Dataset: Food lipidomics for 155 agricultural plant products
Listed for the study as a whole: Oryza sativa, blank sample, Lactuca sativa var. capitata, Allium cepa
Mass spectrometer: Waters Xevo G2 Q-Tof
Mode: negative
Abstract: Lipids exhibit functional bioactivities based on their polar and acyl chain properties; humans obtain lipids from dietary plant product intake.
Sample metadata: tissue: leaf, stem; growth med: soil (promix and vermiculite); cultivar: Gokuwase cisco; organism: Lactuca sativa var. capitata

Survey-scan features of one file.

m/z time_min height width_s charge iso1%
876.6290 4.85 2.4e3 5 - -
904.6523 4.85 1.1e3 6 1 47
178.8432 4.86 2.9e3 7 - -
828.5730 4.86 8.1e2 4 1 49
856.6054 4.86 1.1e3 5 - -
176.8444 4.87 1.7e3 10 - -
451.3596 4.87 8.1e2 2 - -
814.5596 4.88 1.3e3 9 1 34
951.5236 4.89 1.0e3 2 - -
450.3501 4.92 2.9e3 6 - -
844.6481 4.92 9.7e2 3 - -
935.5124 4.92 6.2e3 4 1 79
912.6758 4.94 8.0e2 3 - -
832.6055 4.96 1.7e3 10 - -
109.0412 4.96 8.0e2 12 - -
197.8079 4.97 8.6e2 6 - -
531.4436 4.97 1.9e3 4 - -
804.5789 4.97 6.9e2 3 - -
937.5270 4.98 9.7e2 2 - -
532.4467 4.98 1.2e3 3 - -
833.6077 4.98 1.0e3 4 - -
997.6922 4.98 7.6e2 2 - -
767.5545 4.99 1.4e3 5 - -
461.4010 4.99 1.2e3 2 - -
840.5835 5.00 1.0e3 3 - -
830.5860 5.02 9.0e2 5 - -
828.6478 5.02 1.6e3 4 1 45
926.6116 5.02 1.1e3 2 - -
900.6824 5.02 7.6e2 2 - -
828.6591 5.02 1.5e3 3 1 49
874.6601 5.03 3.8e3 4 1 60
891.6497 5.03 2.3e3 4 1 49
926.6256 5.03 1.1e3 5 1 56
864.6310 5.04 3.5e3 5 1 68
842.5820 5.04 8.5e2 3 - -
953.5239 5.04 2.8e3 6 1 90
770.5712 5.06 3.1e3 5 1 50
814.5615 5.06 7.0e2 2 - -
967.5325 5.07 7.1e2 2 - -
503.4102 5.07 5.6e3 4 1 38
834.6185 5.09 1.0e3 4 - -
969.5198 5.10 1.2e3 5 1 77
844.6460 5.10 1.1e3 5 - -
178.8424 5.10 2.2e3 11 - -
832.6043 5.10 6.9e2 4 - -
609.5564 5.12 3.2e3 4 1 36
842.5879 5.12 2.1e3 4 1 50
802.5653 5.13 9.1e2 3 - -
858.6267 5.13 9.2e2 3 - -
883.5375 5.14 1.7e3 2 - -
884.5367 5.14 1.6e3 3 - -
688.5647 5.15 6.7e3 2 1 36
715.5815 5.15 5.7e3 2 1 56
698.5931 5.16 6.0e3 4 1 48
652.5878 5.16 3.5e3 4 1 51
395.3897 5.17 3.9e3 5 - -
955.5243 5.17 2.5e3 2 - -
1547.1174 5.17 2.0e3 4 - -
197.8079 5.17 1.1e3 9 - -
195.8106 5.17 8.5e2 12 - -
1287.9227 5.19 6.0e3 4 1 95
989.5041 5.19 1.9e3 7 - -
396.3878 5.19 8.5e2 7 - -
989.4952 5.21 2.4e3 9 - -
927.5050 5.21 2.2e3 10 1 67
939.7612 5.21 1.4e3 9 - -
991.5144 5.21 9.3e2 13 1 74
1081.4016 5.21 9.0e2 8 - -
937.5325 5.23 5.1e5 7 1 75
951.5473 5.23 1.5e4 6 1 71
954.5302 5.23 4.6e3 11 1 49
888.6826 5.28 7.1e3 7 1 42
842.6739 5.28 2.7e3 6 1 54
976.5602 5.31 2.0e3 7 1 79
975.5631 5.31 1.7e3 7 - -
905.6702 5.32 1.2e3 8 1 43
987.5566 5.32 1.1e3 8 1 85
880.6459 5.33 1.3e3 8 - -
940.6553 5.33 7.5e2 3 - -
998.5618 5.34 5.9e3 5 1 59
878.6518 5.34 1.6e3 7 - -
990.5107 5.34 1.0e3 6 - -
769.5782 5.36 8.1e2 11 - -
843.5954 5.37 9.1e2 10 - -
997.5577 5.38 7.6e3 6 - -
717.6031 5.38 5.6e3 5 1 43
1014.5509 5.38 1.6e3 4 1 65
987.5287 5.38 1.1e3 4 - -
1001.5708 5.38 7.4e2 7 - -
690.5827 5.38 4.8e3 5 1 47
176.8443 5.38 2.1e3 7 - -
654.6034 5.38 1.2e3 4 1 33
872.6831 5.38 1.1e3 6 1 77
988.5195 5.38 9.8e2 3 1 81
802.5598 5.38 8.1e2 2 - -
178.8428 5.39 3.5e3 7 - -
180.8406 5.39 1.8e3 6 - -
707.5144 5.39 1.3e3 4 1 28
879.6348 5.39 1.0e3 5 - -
862.6531 5.39 1.0e3 5 1 67
716.5945 5.39 9.6e2 5 - -
699.5918 5.40 6.1e3 4 1 61
672.5728 5.40 5.6e3 4 1 59
842.5935 5.40 1.7e3 10 - -
701.6124 5.40 1.4e3 3 - -
743.6159 5.40 8.6e2 3 1 40
868.6116 5.40 7.8e2 5 - -
702.5839 5.41 7.9e3 4 1 51
729.6025 5.41 7.8e3 5 1 49
726.6178 5.41 9.2e2 5 - -
636.5989 5.41 7.5e2 4 - -
682.6017 5.42 4.6e3 5 1 50
712.6133 5.42 2.9e3 6 - -
666.6072 5.42 1.8e3 6 1 56
675.5591 5.42 8.0e2 3 - -
801.5977 5.43 1.2e3 4 - -
728.6002 5.43 9.1e2 4 - -
725.6095 5.43 7.3e2 3 - -
713.6164 5.45 2.2e3 4 - -
765.6184 5.45 2.5e3 6 1 58
795.5907 5.45 1.5e3 4 1 47
811.6272 5.46 2.9e3 4 1 53
840.5677 5.46 7.2e2 2 - -
1000.7383 5.46 1.4e3 3 - -
894.6638 5.47 1.0e3 5 - -
867.6407 5.48 1.4e3 2 - -
622.4658 5.48 8.6e2 3 - -
802.5791 5.48 7.1e2 3 - -
560.4767 5.48 2.3e3 4 - -
902.6973 5.48 2.1e3 4 1 36
109.0413 5.48 7.4e2 5 - -
559.4769 5.48 7.1e3 4 1 33
892.6683 5.48 1.4e3 4 - -
867.6310 5.48 1.3e3 4 - -
893.6597 5.48 1.1e3 9 - -
919.6870 5.48 7.1e2 3 1 37
824.6188 5.51 1.7e3 8 1 33
798.6039 5.51 4.5e3 8 1 59
879.6362 5.51 9.7e2 6 1 59
857.6867 5.51 7.2e2 4 - -
937.5356 5.54 6.4e4 6 1 77
954.5301 5.54 3.1e3 8 1 60
927.5039 5.54 1.9e3 9 1 52
951.5540 5.54 1.4e3 7 - -
987.5628 5.54 7.5e2 7 - -
975.5567 5.56 1.4e3 7 - -
952.5519 5.56 1.4e3 3 1 83
197.8078 5.56 8.9e2 8 - -
195.8107 5.56 7.2e2 6 - -
976.5581 5.57 2.2e3 8 1 93
989.5003 5.57 1.3e3 7 - -
872.6853 5.59 1.1e3 3 1 41
701.6104 5.60 8.1e2 5 - -
684.6138 5.61 1.8e3 8 1 42
561.4896 5.62 1.0e3 7 - -
871.6224 5.63 1.1e3 7 - -
881.6505 5.65 7.5e3 5 1 57
898.6446 5.65 8.2e2 6 - -
726.6260 5.67 4.0e4 7 1 52
680.6212 5.67 2.1e4 7 1 38
681.6229 5.67 1.0e4 9 1 26
716.5976 5.67 1.0e4 8 1 42
743.6165 5.67 9.9e3 8 1 59
764.6520 5.67 3.1e3 4 - -
778.5877 5.67 3.0e3 8 1 49
765.6522 5.67 2.8e3 7 - -
766.6427 5.67 2.0e3 7 - -
794.6263 5.67 1.2e3 9 - -
697.6187 5.67 8.4e2 4 - -
767.6291 5.67 6.9e2 5 - -
768.6411 5.70 7.1e2 6 - -
559.4737 5.72 2.7e3 7 1 39
916.7107 5.75 5.3e3 6 1 47
797.6069 5.75 2.6e3 8 - -
824.6175 5.75 2.2e3 6 1 51
968.6739 5.75 1.1e3 6 1 40
423.4223 5.76 8.9e3 6 1 32
906.6812 5.76 2.6e3 6 - -
908.6807 5.77 1.4e3 5 - -
933.6994 5.77 1.3e3 6 1 65
825.6139 5.77 1.1e3 5 - -
871.7074 5.77 8.1e2 7 1 55
1073.7381 5.78 2.9e3 4 1 64
887.6470 5.78 8.8e2 5 - -
886.6507 5.78 8.1e2 18 1 79
869.6523 5.79 3.7e3 5 - -
812.6122 5.79 1.8e3 5 - -
1063.7087 5.79 7.1e2 3 1 70
895.6706 5.80 1.5e3 10 - -
882.6564 5.81 2.3e3 5 - -
1069.7209 5.81 1.3e3 3 - -
881.6531 5.82 3.9e3 5 - -
812.6215 5.82 1.2e3 3 1 56
883.6561 5.82 1.1e3 5 - -
937.5320 5.82 8.5e2 6 - -
1079.7405 5.82 6.4e3 5 1 74
1131.7077 5.82 7.8e2 4 1 62
1070.7160 5.82 7.4e2 5 1 84
1096.7289 5.84 8.5e2 4 1 48
745.6301 5.85 4.0e3 4 1 51
